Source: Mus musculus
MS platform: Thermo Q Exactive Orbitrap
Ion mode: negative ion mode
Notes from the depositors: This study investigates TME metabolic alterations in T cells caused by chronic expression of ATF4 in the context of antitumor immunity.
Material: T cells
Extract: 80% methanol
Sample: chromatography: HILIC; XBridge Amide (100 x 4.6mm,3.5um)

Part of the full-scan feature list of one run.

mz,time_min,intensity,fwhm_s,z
134.895,14.13,1.0e5,218,-
141.011,14.13,7.4e4,72,-
301.984,14.13,4.8e4,7,-
260.488,14.13,4.4e4,10,-
443.021,14.13,2.2e4,10,-
129.051,14.13,1.8e4,23,-
169.992,14.13,1.7e4,21,-
116.067,14.16,6.2e4,92,-
140.841,14.16,3.9e4,59,-
123.902,14.16,2.1e4,56,-
130.082,14.19,1.9e5,38,-
170.082,14.22,1.8e4,72,-
92.012,14.22,1.7e4,19,-
61.020,14.25,2.0e4,19,-
89.015,14.28,6.0e4,21,-
260.112,14.28,1.8e4,37,-
140.035,14.31,4.1e4,467,-
119.171,14.31,3.0e4,91,-
128.187,14.31,2.1e4,31,-
127.883,14.31,2.1e4,63,-
130.051,14.33,3.0e5,17,-
89.113,14.33,2.3e5,9,-
130.243,14.33,1.3e5,9,-
116.203,14.33,4.8e4,9,-
156.998,14.36,4.7e4,30,-
89.114,14.39,3.5e4,10,-
130.040,14.39,3.1e4,84,-
125.001,14.39,2.8e4,101,-
127.997,14.39,2.5e4,61,-
272.471,14.39,2.2e4,31,-
581.922,14.39,2.2e4,33,-
124.004,14.39,1.7e4,68,-
442.017,14.42,2.0e5,21,1
271.472,14.42,1.2e5,17,2
543.965,14.42,5.6e4,16,-
559.941,14.42,4.7e4,19,-
302.482,14.42,3.1e4,16,-
159.077,14.42,2.5e4,47,-
120.038,14.45,2.1e5,67,-
301.483,14.45,1.7e5,21,2
129.019,14.45,1.3e5,40,-
119.031,14.45,4.2e4,65,-
156.998,14.45,4.0e4,11,-
128.030,14.45,3.0e4,192,-
297.243,14.45,1.8e4,82,-
603.974,14.48,3.3e4,23,-
60.020,14.48,2.0e4,7,-
130.083,14.54,1.8e5,12,-
147.066,14.54,8.4e4,452,-
130.104,14.54,4.1e4,23,-
131.054,14.54,2.5e4,385,-
156.005,14.54,2.5e4,31,-
184.038,14.54,2.1e4,143,-
128.040,14.57,2.6e4,45,-
180.067,14.57,2.5e4,110,-
78.986,14.57,1.8e4,12,-
130.083,14.60,1.7e5,59,-
201.124,14.60,4.0e4,444,-
225.124,14.60,3.6e4,49,-
116.038,14.60,2.4e4,37,-
190.109,14.60,1.7e4,77,-
140.972,14.63,1.9e4,150,-
116.086,14.63,1.8e4,68,-
388.945,14.65,2.6e4,19,-
118.041,14.65,2.3e4,139,-
201.113,14.65,1.8e4,28,-
265.075,14.65,1.8e4,128,-
156.998,14.68,3.9e4,23,-
89.044,14.68,2.7e4,68,-
130.071,14.71,3.6e4,26,-
135.066,14.71,1.9e4,54,-
89.114,14.74,6.1e4,14,-
119.031,14.74,3.6e4,38,-
91.031,14.74,2.9e4,77,-
173.004,14.74,2.0e4,175,-
116.068,14.77,6.1e4,58,-
185.082,14.77,4.9e4,446,-
128.187,14.77,2.3e4,33,-
276.950,14.77,2.2e4,35,-
94.925,14.77,2.0e4,47,-
151.023,14.77,1.7e4,23,-
195.114,14.80,1.9e4,58,-
89.002,14.83,1.1e5,10,-
89.015,14.83,6.0e4,19,-
90.019,14.83,1.8e4,82,-
138.030,14.83,1.7e4,28,-
126.905,14.86,7.9e4,448,-
186.114,14.86,4.0e4,451,-
77.016,14.86,3.8e4,89,-
211.072,14.86,2.1e4,51,-
88.936,14.89,1.7e5,33,-
192.067,14.89,3.4e4,384,-
82.030,14.89,1.8e4,103,-
130.051,14.92,3.0e5,35,-
129.931,14.92,9.4e4,33,-
128.032,14.92,2.2e4,12,-
200.129,14.92,2.2e4,103,-
130.104,14.95,3.1e4,23,-
140.072,14.95,1.9e4,14,-
110.036,15.01,3.0e4,195,-
